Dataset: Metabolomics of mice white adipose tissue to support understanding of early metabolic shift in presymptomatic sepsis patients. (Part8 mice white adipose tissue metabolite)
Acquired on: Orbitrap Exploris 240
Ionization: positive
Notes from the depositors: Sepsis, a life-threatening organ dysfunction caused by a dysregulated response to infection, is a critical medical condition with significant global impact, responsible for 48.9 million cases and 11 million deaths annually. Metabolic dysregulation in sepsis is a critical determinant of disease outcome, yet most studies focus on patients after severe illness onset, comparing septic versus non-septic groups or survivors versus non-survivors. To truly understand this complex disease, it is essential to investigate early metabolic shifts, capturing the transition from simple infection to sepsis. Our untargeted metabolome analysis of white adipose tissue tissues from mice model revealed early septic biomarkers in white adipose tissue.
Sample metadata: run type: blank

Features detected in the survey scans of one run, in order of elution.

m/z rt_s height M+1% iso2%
85.101 891 6.5e4 - -
431.777 891 5.2e4 - -
132.102 891 6.1e4 - -
760.463 891 6.1e4 - -
361.222 891 6.0e4 - -
477.301 892 7.2e4 - -
423.275 892 7.0e4 - -
67.054 892 6.2e4 - -
452.395 892 5.2e4 - -
570.458 893 9.1e4 - -
305.245 893 8.3e4 - -
230.890 893 6.3e4 - -
285.206 893 5.9e4 - -
439.379 893 5.5e4 - -
213.112 893 4.9e4 - -
554.410 893 5.2e4 - -
84.044 894 9.2e4 - -
154.123 894 7.2e4 - -
136.112 895 5.3e4 - -
175.148 895 5.3e4 - -
628.195 895 3.9e5 - -
630.193 895 1.8e5 44 -
350.326 895 7.1e4 - -
521.829 895 6.3e4 - -
348.311 896 6.4e4 - -
